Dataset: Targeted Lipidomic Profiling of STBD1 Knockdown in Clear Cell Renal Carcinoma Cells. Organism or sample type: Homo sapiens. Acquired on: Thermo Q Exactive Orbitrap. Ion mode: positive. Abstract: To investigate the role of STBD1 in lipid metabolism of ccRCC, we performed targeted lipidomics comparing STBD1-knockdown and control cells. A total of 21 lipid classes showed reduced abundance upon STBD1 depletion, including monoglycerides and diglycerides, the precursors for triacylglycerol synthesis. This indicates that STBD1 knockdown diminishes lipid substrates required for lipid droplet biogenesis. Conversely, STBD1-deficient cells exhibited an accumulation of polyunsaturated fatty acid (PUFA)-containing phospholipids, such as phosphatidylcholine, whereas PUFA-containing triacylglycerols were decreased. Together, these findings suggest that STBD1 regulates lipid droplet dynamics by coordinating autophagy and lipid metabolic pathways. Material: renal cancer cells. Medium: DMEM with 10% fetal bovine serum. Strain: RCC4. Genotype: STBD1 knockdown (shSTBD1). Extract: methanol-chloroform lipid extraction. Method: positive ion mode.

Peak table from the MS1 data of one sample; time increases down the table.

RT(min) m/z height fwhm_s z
11.10 599.4920 2.5e5 14 2
11.10 1197.7978 1.7e5 8 1
11.10 750.5604 1.6e5 153 -
11.10 678.5280 1.4e5 6 1
11.10 757.5933 1.4e5 16 -
11.10 299.2583 1.0e5 8 -
11.10 570.5487 7.9e4 6 -
11.10 1175.8164 7.6e4 8 1
11.10 294.9519 5.7e4 24 -
11.10 800.5553 4.2e4 14 -
11.10 588.5555 3.4e4 8 -
11.13 603.4969 5.4e5 8 1
11.13 667.5281 3.9e5 11 1
11.13 813.6852 1.9e5 16 1
11.13 662.5726 1.1e5 11 1
11.13 683.5019 5.6e4 16 -
11.13 403.9134 5.2e4 15 -
11.13 619.4705 4.5e4 6 -
11.13 473.2652 3.3e4 26 -
11.15 773.7610 6.8e4 8 -
11.15 820.5842 4.3e4 15 -
11.18 649.5172 7.2e5 8 1
11.18 666.5803 6.0e5 8 1
11.18 866.6644 3.2e5 22 1
11.18 798.6009 3.1e5 16 1
11.18 806.8195 3.1e5 18 1
11.18 565.5676 2.0e5 7 -
11.18 666.6402 1.6e5 7 1
11.18 933.6922 1.6e5 7 1
11.18 626.5879 1.3e5 8 1
11.18 644.5982 1.3e5 8 1
11.18 1171.7829 1.0e5 7 -
11.18 587.5495 8.5e4 7 -
11.18 661.6144 7.0e4 13 1
11.18 824.5564 5.7e4 19 1
11.18 955.6735 5.6e4 8 -
11.18 550.5565 3.5e4 10 -
11.18 832.6104 3.2e4 10 -
11.21 828.6486 7.6e5 13 1
11.21 824.6149 5.7e5 11 1
